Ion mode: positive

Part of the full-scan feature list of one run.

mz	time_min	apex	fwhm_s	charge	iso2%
1228.230	3.92	1.8e1	4	-	-
645.153	3.92	1.6e1	4	-	-
627.156	3.93	4.4e1	5	-	-
649.105	3.93	3.1e1	2	-	-
788.228	3.95	1.6e1	3	-	-
461.260	3.97	1.6e1	3	-	-
422.169	3.97	5.3e1	2	-	-
758.216	3.97	2.7e1	4	-	-
641.280	3.97	2.0e1	4	-	-
177.063	3.97	1.5e1	5	-	-
175.152	3.98	3.9e1	4	-	-
552.306	3.98	3.0e1	2	-	-
111.023	3.99	2.3e1	6	-	-
113.969	4.00	4.4e1	13	-	-
355.072	4.00	4.1e1	5	-	-
765.360	4.00	1.9e1	4	-	-
102.097	4.00	1.7e1	6	-	-
765.376	4.01	1.7e1	4	-	-
147.046	4.01	9.8e0	4	-	-
110.020	4.02	9.1e0	3	-	-
155.075	4.03	2.8e1	4	-	-
263.143	4.03	2.4e1	4	-	-
618.083	4.04	2.2e1	5	-	-
417.230	4.04	1.6e1	4	-	-
433.122	4.05	4.0e1	4	-	-
111.019	4.05	1.1e1	3	-	-
959.141	4.07	1.4e1	4	-	-
339.603	4.08	5.6e1	3	-	-
1409.188	4.08	5.3e1	2	-	-
436.023	4.09	4.2e1	4	-	-
304.173	4.09	3.2e1	3	-	-
481.980	4.09	2.8e1	3	-	-
141.960	4.11	4.4e1	3	-	-
130.966	4.11	1.7e1	7	-	-
158.012	4.11	8.5e0	3	-	-
128.952	4.13	1.7e1	6	-	-
773.191	4.14	5.6e1	2	-	-
619.071	4.14	4.8e1	3	1	-
102.096	4.14	1.8e1	8	-	-
111.021	4.15	1.7e1	4	-	-
463.219	4.15	1.2e1	5	-	-
591.613	4.16	2.9e1	4	-	-
1746.371	4.16	2.8e1	2	-	-
330.557	4.16	2.2e1	3	-	-
1152.305	4.16	1.9e1	3	-	-
310.042	4.16	1.9e1	5	-	-
900.634	4.16	1.5e1	3	-	-
664.072	4.17	4.3e1	4	-	-
445.116	4.17	3.4e1	3	-	-
708.065	4.18	1.6e1	3	-	-
141.964	4.19	5.3e1	11	-	-
159.105	4.20	3.8e1	5	-	-
485.238	4.20	1.5e1	2	-	-
130.970	4.21	2.5e1	21	-	-
110.026	4.21	1.0e1	4	-	-
758.221	4.22	2.8e1	5	-	-
169.057	4.25	2.9e1	2	-	-
168.073	4.25	3.5e1	3	-	-
463.137	4.25	1.8e1	4	-	-
151.047	4.25	1.1e1	4	-	-
111.990	4.25	8.9e0	4	-	-
128.955	4.26	2.9e1	6	-	-
449.103	4.27	5.1e1	4	-	-
558.258	4.27	1.2e1	3	-	-
599.905	4.28	2.6e1	3	-	-
533.173	4.29	4.5e1	4	-	-
1836.382	4.29	2.5e1	3	-	-
633.132	4.30	3.4e1	7	-	-
518.217	4.30	2.7e1	3	-	-
945.670	4.30	1.3e1	3	-	-
325.052	4.30	2.0e1	5	-	-
627.160	4.31	1.3e1	4	-	-
577.163	4.32	4.5e1	3	-	-
151.041	4.32	1.4e1	5	-	-
578.155	4.33	2.0e1	4	-	-
666.229	4.33	1.5e1	5	-	-
128.956	4.34	2.5e1	3	-	-
612.177	4.35	2.5e1	5	-	-
158.965	4.36	5.0e1	20	-	-
579.174	4.36	3.6e1	4	-	-
102.090	4.36	1.6e1	5	-	-
611.163	4.37	5.5e1	8	-	-
518.228	4.38	4.4e1	4	-	-
812.134	4.38	3.3e1	4	-	-
355.108	4.38	3.0e1	3	-	-
452.235	4.38	2.6e1	3	-	-
598.155	4.38	1.7e1	4	-	-
755.178	4.39	5.1e1	3	-	-
665.070	4.39	2.0e1	3	-	-
1543.393	4.40	4.1e1	3	1	-
772.216	4.40	3.0e1	3	-	-
760.993	4.40	1.6e1	5	-	-
1381.361	4.41	3.7e1	2	-	-
842.132	4.41	1.8e1	4	-	-
1464.295	4.41	3.0e1	3	1	-
623.125	4.41	2.8e1	2	-	-
792.177	4.41	2.0e1	4	-	-
681.132	4.42	5.3e1	3	-	-
1302.252	4.42	5.2e1	3	-	-
785.190	4.42	4.8e1	3	-	-
1574.402	4.42	4.4e1	4	-	-
647.150	4.42	3.9e1	4	-	-
663.136	4.42	2.5e1	4	-	-
841.133	4.43	3.9e1	4	-	-
657.163	4.43	2.9e1	4	-	-
1304.281	4.43	2.1e1	3	-	-
559.060	4.43	2.0e1	4	-	-
801.190	4.44	4.6e1	4	1	-
302.216	4.44	1.4e1	4	-	-
518.220	4.46	1.9e1	3	-	-
111.984	4.46	1.2e1	3	-	-
804.089	4.46	2.2e1	4	-	-
804.774	4.47	2.1e1	4	-	-
593.148	4.48	3.8e1	3	-	-
346.236	4.48	3.1e1	4	-	-
578.174	4.48	2.1e1	3	-	-
437.171	4.48	1.4e1	4	-	-
159.967	4.48	9.1e0	5	-	-
736.749	4.49	4.5e1	4	-	-
737.415	4.49	3.4e1	3	-	-
577.165	4.51	5.3e1	8	-	-
374.230	4.51	5.3e1	2	-	-
772.213	4.51	3.3e1	3	-	-
515.243	4.51	1.7e1	6	-	-
654.134	4.52	5.2e1	2	-	-
111.021	4.52	2.8e1	22	-	-
130.971	4.52	2.8e1	6	-	-
536.236	4.52	3.6e1	3	-	-
627.192	4.53	2.8e1	3	-	-
201.126	4.53	1.7e1	3	-	-
235.188	4.54	1.8e1	4	-	-
358.309	4.54	1.4e1	4	-	-
637.200	4.56	3.0e1	4	-	-
604.288	4.56	1.2e1	6	-	-
128.955	4.57	4.1e1	14	-	-
155.003	4.57	2.7e1	14	-	-
102.094	4.57	2.1e1	11	-	-
235.183	4.57	1.9e1	10	-	-
759.214	4.58	2.3e1	3	-	-
609.195	4.59	5.1e1	8	-	-
789.204	4.59	2.2e1	4	-	-
157.136	4.59	1.8e1	2	-	-
461.775	4.60	3.5e1	3	-	-
115.970	4.60	1.0e1	6	-	-
113.968	4.62	4.8e1	26	-	-
163.136	4.62	4.5e1	4	-	-
363.147	4.63	3.7e1	3	-	-
607.169	4.63	3.5e1	3	-	-
107.074	4.63	2.4e1	3	-	-
233.085	4.63	5.2e1	4	-	-
578.169	4.64	2.8e1	3	-	-
612.146	4.64	1.5e1	5	-	-
182.987	4.64	1.4e1	7	-	-
655.130	4.64	1.2e1	3	-	-
359.146	4.65	4.3e1	5	-	-
559.161	4.65	3.9e1	3	-	-
623.169	4.65	1.4e1	4	-	-
579.189	4.68	2.5e1	5	-	-
419.167	4.68	1.6e1	5	-	-
165.059	4.68	2.8e1	3	-	-
344.260	4.68	2.4e1	2	-	-
263.098	4.70	4.6e1	3	-	-
287.133	4.70	2.5e1	3	-	-
585.241	4.70	1.8e1	3	-	-
754.252	4.72	4.6e1	2	-	-
790.142	4.73	1.6e1	3	-	-
110.022	4.74	1.1e1	9	-	-
735.896	4.74	2.2e1	5	2	-
448.112	4.74	2.0e1	6	-	-
100.509	4.75	1.0e1	4	-	-
699.061	4.76	1.5e1	3	3	-
552.219	4.77	2.0e1	4	-	-
186.958	4.77	1.6e1	13	-	-
111.988	4.77	1.3e1	8	-	-
626.279	4.78	2.5e1	4	-	-
408.185	4.78	2.5e1	4	-	-
177.062	4.78	9.1e0	5	-	-
128.957	4.79	3.2e1	6	-	-
473.198	4.79	1.7e1	3	-	-
498.271	4.80	1.9e1	3	-	-
565.172	4.80	1.6e1	4	-	-
112.020	4.80	1.5e1	5	-	-
111.021	4.81	3.5e1	14	-	-
130.970	4.83	2.7e1	19	-	-
625.166	4.83	2.1e1	3	-	-
147.050	4.84	4.2e1	4	-	-
789.240	4.84	1.0e1	4	-	-
758.698	4.84	1.0e1	4	-	-
855.133	4.85	5.1e1	4	1	-
1624.331	4.85	2.7e1	3	-	-
428.078	4.85	2.7e1	2	-	-
795.124	4.85	3.6e1	3	-	-
1294.342	4.85	2.6e1	2	-	-
679.116	4.85	2.1e1	4	-	-
111.023	4.85	2.1e1	3	-	-
813.672	4.85	1.5e1	3	-	-
1482.384	4.85	1.0e1	2	-	-
745.213	4.86	4.6e1	4	-	-
1264.344	4.86	3.9e1	3	-	-
797.139	4.86	1.6e1	4	-	-
